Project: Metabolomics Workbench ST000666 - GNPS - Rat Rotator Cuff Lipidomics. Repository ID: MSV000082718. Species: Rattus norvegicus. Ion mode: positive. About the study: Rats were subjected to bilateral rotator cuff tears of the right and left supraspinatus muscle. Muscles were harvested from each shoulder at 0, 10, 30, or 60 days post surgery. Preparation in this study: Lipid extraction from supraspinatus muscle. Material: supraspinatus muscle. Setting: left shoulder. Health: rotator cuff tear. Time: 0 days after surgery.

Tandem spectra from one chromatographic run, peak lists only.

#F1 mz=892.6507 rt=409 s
mass	RelativeIntensity %
184.073	18
786.600	100
832.512	1
834.599	87
844.610	1
844.649	7
892.648	9

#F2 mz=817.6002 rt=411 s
mass	RelativeIntensity %
184.073	43
185.077	13
186.078	5
787.590	1
788.607	100

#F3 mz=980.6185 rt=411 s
mass	RelativeIntensity %
184.073	19
784.114	1
786.602	100
788.609	12
817.540	1
817.592	2
817.629	1
860.617	69
860.691	1

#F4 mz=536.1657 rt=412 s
mass	RelativeIntensity %
147.065	17
149.045	16
221.084	7
223.062	4
239.096	4
265.015	3
281.050	61
299.061	57
324.989	3
326.966	9
341.012	8
344.975	7
359.027	7
415.036	26
503.069	3
503.104	31
519.136	22
536.163	100

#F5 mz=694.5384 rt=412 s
mass	RelativeIntensity %
149.044	4
167.056	5
225.044	5
239.093	6
281.053	21
283.032	6
299.033	3
299.062	100
326.965	5
344.980	16
359.030	14
415.037	28
503.110	36
519.136	19
536.164	80
579.533	58
677.523	4
694.532	9

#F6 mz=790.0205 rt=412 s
mass	RelativeIntensity %
184.074	100
185.077	37
186.078	27
378.278	13
385.275	35
621.524	9
762.559	81
787.112	7

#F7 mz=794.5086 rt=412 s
mass	RelativeIntensity %
341.307	2
354.281	1
651.535	36
652.538	29
653.540	100
792.047	1

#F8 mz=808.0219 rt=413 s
mass	RelativeIntensity %
184.073	4
342.308	1
651.535	8
652.538	19
653.542	100
794.558	19

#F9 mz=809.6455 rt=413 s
mass	RelativeIntensity %
146.981	1
184.073	32
185.076	2
507.363	1
604.537	3
625.508	1
626.521	10
651.537	9
652.538	19
653.540	100
750.515	15
786.597	3
787.593	1
794.564	16
807.028	2
807.587	31

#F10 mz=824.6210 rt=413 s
mass	RelativeIntensity %
184.074	18
185.077	5
186.077	5
627.528	2
673.514	8
765.466	1
771.477	1
771.499	3
811.607	16
813.611	11
814.529	13
814.614	100
824.613	26

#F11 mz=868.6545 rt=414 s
mass	RelativeIntensity %
184.073	15
627.537	1
649.515	9
773.505	8
810.600	100
811.605	1
814.534	2
814.615	8
824.609	3
832.582	42
868.652	14

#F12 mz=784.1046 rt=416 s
mass	RelativeIntensity %
184.073	19
185.077	2
649.492	1
651.535	100

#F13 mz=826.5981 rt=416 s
mass	RelativeIntensity %
59.064	1
184.074	4
185.076	1
341.306	4
627.534	61
651.534	10
767.483	1
768.554	52
783.574	24
784.582	2
826.608	100

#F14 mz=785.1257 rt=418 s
mass	RelativeIntensity %
184.073	6
203.180	3
267.269	2
269.228	2
285.279	1
310.312	2
330.280	4
339.289	1
341.305	36
361.274	2
395.315	5
625.555	1
627.534	100

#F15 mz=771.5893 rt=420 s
mass	RelativeIntensity %
184.073	3
341.305	2
342.309	4
343.312	3
344.316	1
603.534	20
627.537	1
628.539	18
629.542	22
630.547	100
765.560	2
766.545	1

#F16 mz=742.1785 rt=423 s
mass	RelativeIntensity %
184.073	7
269.225	4
313.274	31
361.273	12
364.263	19
385.272	16
535.506	12
565.520	19
573.493	3
603.532	8
676.404	3
676.528	100
676.573	3
689.500	4
689.522	5
706.413	4
706.539	60
706.610	4

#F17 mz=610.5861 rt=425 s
mass	RelativeIntensity %
59.064	28
252.268	6
264.269	54
270.278	1
282.280	8
312.261	1
338.278	1
504.510	1
516.516	3
534.524	21
552.532	3
575.498	1
608.661	1
610.588	100

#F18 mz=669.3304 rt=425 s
mass	RelativeIntensity %
252.268	1
264.269	11
282.279	1
311.300	1
516.510	2
534.525	12
552.538	1
575.494	2
610.589	100
669.335	10

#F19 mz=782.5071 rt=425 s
mass	RelativeIntensity %
184.074	81
341.306	9
534.525	6
610.589	52
627.535	100
641.550	37
669.334	8
723.495	5
780.099	6

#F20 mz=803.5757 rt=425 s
mass	RelativeIntensity %
184.073	21
185.077	1
341.307	3
599.494	2
604.541	2
610.591	2
627.534	26
635.540	2
641.550	10
723.497	1
744.586	2
745.594	17
782.571	100

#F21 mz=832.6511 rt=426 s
mass	RelativeIntensity %
184.073	22
627.535	2
649.516	14
745.592	1
773.510	16
774.601	36
782.560	1
824.549	1
824.617	100

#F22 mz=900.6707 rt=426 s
mass	RelativeIntensity %
184.073	4
264.269	1
603.537	10
649.515	14
744.555	5
773.511	15
774.599	29
824.614	14
832.583	100
900.670	28

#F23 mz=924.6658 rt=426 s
mass	RelativeIntensity %
603.533	36
627.536	22
630.473	4
649.522	11
744.544	11
744.578	3
768.555	14
773.491	4
773.518	9
774.601	30
824.617	13
832.583	100
900.523	4
900.599	8
900.673	86
900.850	4
906.695	10
924.676	77

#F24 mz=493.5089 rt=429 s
mass	RelativeIntensity %
238.251	5
475.502	32
476.477	4
476.491	27
493.509	100

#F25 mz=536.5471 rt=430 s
mass	RelativeIntensity %
252.268	6
253.273	11
264.269	100
265.275	56
266.277	29
278.277	5
283.281	9
447.457	6
475.491	12
475.510	18
476.486	24
476.498	4
493.511	78
506.525	17
516.510	34
516.537	9
518.501	4
518.533	10

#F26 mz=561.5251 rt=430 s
mass	RelativeIntensity %
252.275	4
253.272	4
254.275	5
264.271	50
265.274	43
266.276	23
279.271	5
282.276	5
283.281	8
284.282	4
475.496	8
493.508	33
493.541	10
506.531	6
516.510	14
518.506	5
536.531	100
561.525	50

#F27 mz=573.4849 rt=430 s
mass	RelativeIntensity %
253.272	8
264.269	27
265.273	34
266.275	18
279.265	16
283.284	6
305.285	10
475.513	9
476.475	13
493.477	7
493.511	29
506.518	6
516.516	13
536.534	100
561.376	5
561.472	6
561.526	67
573.487	83

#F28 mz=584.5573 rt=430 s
mass	RelativeIntensity %
237.224	5
264.271	19
265.272	15
266.278	9
282.287	7
283.278	5
318.305	6
475.498	9
476.479	9
493.504	26
516.497	5
518.520	7
536.528	63
536.558	8
561.521	48
566.553	17
573.491	100
584.559	32

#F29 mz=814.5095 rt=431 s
mass	RelativeIntensity %
184.074	54
185.077	8
186.078	3
367.194	5
757.517	2
771.467	4
800.545	6
800.614	100

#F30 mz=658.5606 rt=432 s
mass	RelativeIntensity %
161.132	2
171.116	2
185.133	2
189.164	2
203.180	6
245.227	2
259.242	2
263.238	2
269.227	9
285.221	2
287.238	14
337.274	100
339.289	4
361.274	23
508.278	6
549.458	1
623.503	18
641.513	45
